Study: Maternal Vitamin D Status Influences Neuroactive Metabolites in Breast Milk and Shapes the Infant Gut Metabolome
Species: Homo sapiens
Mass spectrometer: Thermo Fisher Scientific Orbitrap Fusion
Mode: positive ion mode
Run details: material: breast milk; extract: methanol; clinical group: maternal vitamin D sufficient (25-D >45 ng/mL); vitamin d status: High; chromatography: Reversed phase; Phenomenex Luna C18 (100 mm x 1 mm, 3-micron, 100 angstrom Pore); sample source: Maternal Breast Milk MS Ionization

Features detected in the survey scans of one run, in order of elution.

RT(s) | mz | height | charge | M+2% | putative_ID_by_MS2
1516 | 371.303 | 1.1e5 | - | - |
1523 | 371.301 | 1.2e5 | - | - |
1525 | 285.242 | 2.7e5 | 1 | - | C17H33O3+
1525 | 221.117 | 2.3e5 | - | - |
1525 | 331.213 | 1.4e5 | 2 | - |
1530 | 147.065 | 1.2e5 | - | - |
1532 | 371.301 | 1.2e5 | 1 | - |
1534 | 144.982 | 1.3e5 | - | - |
1535 | 111.020 | 2.8e5 | - | - |
1540 | 371.329 | 1.1e5 | - | - |
1549 | 147.065 | 1.2e5 | - | - |
1551 | 144.982 | 1.4e5 | - | - |
1559 | 124.087 | 1.1e5 | - | - | C6H10N3+
1560 | 111.020 | 2.5e5 | - | - |
1561 | 136.022 | 1.2e5 | - | - | C7H6NS+
1565 | 147.065 | 1.2e5 | - | - |
1565 | 371.301 | 1.1e5 | 1 | - |
1567 | 111.020 | 2.8e5 | - | - |
1571 | 111.020 | 2.6e5 | - | - |
1575 | 144.982 | 1.5e5 | - | - |
1577 | 111.020 | 2.5e5 | - | - |
1577 | 124.087 | 1.2e5 | - | - | C6H10N3+
1577 | 147.065 | 1.1e5 | - | - |
1581 | 144.982 | 1.4e5 | - | - |
1583 | 111.020 | 2.4e5 | - | - |
1587 | 139.988 | 1.7e5 | - | - |
1587 | 136.022 | 1.3e5 | - | - |
1590 | 139.988 | 1.6e5 | - | - |
1591 | 144.982 | 1.5e5 | - | - |
1591 | 124.087 | 1.2e5 | - | - |
1594 | 147.065 | 1.1e5 | - | - |
1598 | 139.988 | 1.7e5 | - | - |
1601 | 111.020 | 2.2e5 | - | - |
1602 | 124.087 | 1.2e5 | - | - |
1602 | 136.022 | 1.2e5 | - | - |
1604 | 124.087 | 1.3e5 | - | - |
1607 | 124.087 | 1.3e5 | - | - |
1608 | 111.020 | 2.1e5 | - | - |
1610 | 136.022 | 1.2e5 | - | - |
1612 | 144.982 | 1.6e5 | - | - |
1616 | 144.982 | 1.6e5 | - | - |
1620 | 111.020 | 2.3e5 | - | - |
1623 | 124.087 | 1.3e5 | - | - | C6H10N3+
1626 | 136.022 | 1.3e5 | - | - |
1628 | 144.982 | 1.7e5 | - | - |
1628 | 124.087 | 1.4e5 | - | - |
1633 | 136.022 | 1.3e5 | - | - |
1634 | 124.087 | 1.4e5 | - | - |
1638 | 144.982 | 1.9e5 | - | - |
1638 | 139.988 | 1.3e5 | - | - |
1640 | 124.087 | 1.5e5 | - | - |
1640 | 111.020 | 1.9e5 | - | - |
1641 | 144.982 | 1.8e5 | - | - |
1643 | 124.087 | 1.4e5 | - | - |
1644 | 550.628 | 2.0e5 | - | - |
1647 | 111.020 | 1.6e5 | - | - |
1648 | 144.982 | 1.7e5 | - | - |
1651 | 111.020 | 1.6e5 | - | - |
1652 | 124.087 | 1.4e5 | - | - | C6H10N3+
1652 | 139.988 | 1.2e5 | - | - |
1655 | 426.358 | 2.5e5 | - | - |
1655 | 136.022 | 1.3e5 | - | - |
1655 | 111.020 | 1.7e5 | - | - |
1657 | 136.022 | 1.3e5 | - | - |
1659 | 139.988 | 1.2e5 | - | - |
1660 | 136.022 | 1.4e5 | - | - |
1665 | 136.022 | 1.3e5 | - | - | C7H6NS+
1668 | 144.982 | 1.8e5 | - | - |
1670 | 124.087 | 1.6e5 | - | - | C6H10N3+
1670 | 111.020 | 1.4e5 | - | - |
1671 | 124.087 | 1.5e5 | - | - | C6H10N3+
1671 | 136.022 | 1.3e5 | - | - | C7H6NS+
1676 | 601.485 | 9.7e5 | 1 | 7 |
1676 | 498.415 | 6.7e5 | 1 | 6 |
1676 | 457.389 | 5.6e5 | - | - |
1676 | 433.298 | 1.3e5 | 1 | - |
1678 | 111.020 | 1.1e5 | - | - |
1679 | 313.274 | 7.2e5 | 1 | 2 | C19H37O3+
1679 | 331.284 | 1.1e5 | 1 | - |
1680 | 111.020 | 1.1e5 | - | - |
1682 | 144.982 | 1.9e5 | - | - |
1683 | 475.398 | 3.7e6 | 1 | 4 |
1683 | 124.087 | 1.6e5 | - | - |
1683 | 136.022 | 1.4e5 | - | - | C7H6NS+
1683 | 458.392 | 1.4e5 | 1 | - |
1690 | 111.020 | 1.2e5 | - | - |
1692 | 144.982 | 2.1e5 | - | - |
1692 | 136.022 | 1.6e5 | - | - |
1697 | 136.022 | 1.5e5 | - | - |
1697 | 124.087 | 1.6e5 | - | - | C6H10N3+
1704 | 136.022 | 1.5e5 | - | - |
1709 | 409.310 | 2.9e5 | - | - |
1713 | 124.087 | 1.4e5 | - | - |
1714 | 136.022 | 1.5e5 | - | - |
1720 | 136.022 | 1.8e5 | - | - |
1721 | 144.982 | 2.2e5 | 1 | 48 |
1729 | 124.087 | 1.5e5 | - | - |
1741 | 136.022 | 2.4e5 | - | - |
1751 | 136.022 | 2.1e5 | - | - |
1751 | 124.087 | 1.8e5 | - | - |
1754 | 136.022 | 1.8e5 | - | - |
1760 | 498.415 | 3.6e5 | 1 | 5 |
1769 | 124.087 | 1.5e5 | - | - |
1770 | 475.399 | 2.7e6 | - | - |
1770 | 498.415 | 4.2e5 | 1 | 7 |
1770 | 477.395 | 1.6e5 | 1 | - |
1771 | 144.982 | 2.2e5 | - | - |
1771 | 136.022 | 2.1e5 | - | - |
1781 | 136.022 | 2.1e5 | - | - |
1804 | 144.982 | 2.1e5 | - | - |
1804 | 433.298 | 2.4e5 | 1 | - |
1804 | 136.022 | 2.4e5 | - | - | C7H6NS+
1809 | 136.022 | 1.9e5 | - | - | C7H6NS+
1824 | 124.087 | 1.4e5 | - | - |
1835 | 601.485 | 7.0e5 | 1 | 7 |
1835 | 498.415 | 3.1e5 | 1 | 6 |
1835 | 475.399 | 1.7e6 | - | - |
1835 | 457.389 | 2.8e5 | 1 | 6 |
1835 | 136.022 | 2.3e5 | - | - |
1839 | 136.022 | 2.0e5 | - | - |
1842 | 136.022 | 2.0e5 | - | - |
1847 | 136.022 | 2.0e5 | - | - |
1847 | 144.982 | 2.0e5 | - | - |
1855 | 136.022 | 2.0e5 | - | - |
1874 | 498.415 | 3.6e5 | 1 | 6 |
1874 | 136.022 | 2.5e5 | 1 | - | C7H6NS+
1874 | 124.087 | 1.6e5 | - | - |
1878 | 136.022 | 2.1e5 | - | - | C7H6NS+
1888 | 136.022 | 2.1e5 | - | - |
1893 | 136.022 | 2.0e5 | - | - |
1894 | 124.087 | 1.3e5 | - | - |
1897 | 136.022 | 2.3e5 | - | - |
1897 | 144.982 | 2.0e5 | - | - |
1897 | 124.087 | 1.7e5 | - | - |
1898 | 477.394 | 2.0e5 | 1 | 6 |
1907 | 498.415 | 2.8e5 | 1 | 5 |
1911 | 136.022 | 1.9e5 | - | - |
1918 | 136.022 | 2.1e5 | - | - |
1927 | 498.415 | 3.0e5 | - | - |
1927 | 457.389 | 2.6e5 | 1 | 8 |
1932 | 136.022 | 2.2e5 | - | - |
1932 | 144.982 | 2.1e5 | - | - |
1933 | 124.087 | 1.5e5 | - | - |
1938 | 136.022 | 2.1e5 | - | - | C7H6NS+
1942 | 602.488 | 3.1e5 | - | - |
1942 | 261.131 | 1.1e5 | - | - |
1943 | 124.087 | 1.8e5 | - | - |
1955 | 601.443 | 1.3e5 | 1 | 9 |
1961 | 136.022 | 2.5e5 | - | - |
1961 | 144.982 | 2.1e5 | - | - |
1965 | 144.982 | 1.9e5 | - | - |
1966 | 144.982 | 1.9e5 | - | - |
1967 | 124.087 | 1.3e5 | - | - |
1969 | 144.982 | 2.0e5 | - | - |
1970 | 136.022 | 2.3e5 | - | - | C7H6NS+
1973 | 498.415 | 3.2e5 | - | - |
1975 | 144.982 | 1.6e5 | - | - |
1979 | 136.022 | 2.2e5 | - | - |
1980 | 144.982 | 1.8e5 | - | - |
1989 | 136.022 | 1.8e5 | - | - |
1990 | 136.022 | 1.3e5 | - | - |
1990 | 601.486 | 6.9e5 | 1 | 9 |
1991 | 393.297 | 6.6e5 | - | - |
1991 | 498.415 | 2.9e5 | 1 | 6 |
1991 | 457.389 | 2.6e5 | - | - |
1995 | 394.301 | 1.7e5 | - | - |
1995 | 144.982 | 1.4e5 | - | - |
1997 | 144.982 | 1.2e5 | - | - |
2001 | 144.982 | 1.1e5 | - | - |
2004 | 601.486 | 5.4e5 | 1 | 8 |
2004 | 498.416 | 2.2e5 | - | - |
2043 | 498.416 | 2.2e5 | 1 | 4 |
2043 | 602.488 | 2.0e5 | 1 | 9 |
2049 | 111.020 | 1.2e5 | - | - |
2058 | 601.486 | 4.8e5 | - | - |
2058 | 498.415 | 2.8e5 | 1 | 6 |
2073 | 111.020 | 1.3e5 | - | - |
2077 | 111.020 | 1.6e5 | - | - |
2079 | 111.020 | 3.1e5 | - | - |
2079 | 144.982 | 1.1e5 | - | - |
2080 | 601.485 | 4.8e5 | 1 | 8 |
2082 | 475.399 | 1.5e6 | 1 | 6 |
2082 | 498.415 | 3.2e5 | - | - |
2084 | 141.983 | 2.5e5 | - | - |
2085 | 100.510 | 1.5e5 | - | - |
2087 | 141.983 | 3.7e5 | - | - |
2087 | 112.018 | 3.7e5 | - | - |
2087 | 338.342 | 1.6e5 | - | - |
2088 | 139.018 | 1.4e5 | 1 | - |
2089 | 277.690 | 6.6e5 | 2 | - |
2089 | 298.203 | 5.2e5 | 2 | - |
2089 | 112.018 | 4.8e5 | - | - |
2089 | 305.691 | 3.9e5 | 2 | - |
2089 | 100.510 | 2.4e5 | - | - |
2089 | 102.034 | 2.3e5 | - | - |
2089 | 246.161 | 1.9e5 | 2 | - |
2089 | 494.372 | 1.7e5 | 2 | - |
2090 | 112.967 | 2.1e5 | - | - |
2090 | 153.993 | 1.5e5 | - | - |
2090 | 167.013 | 1.3e5 | 1 | - |
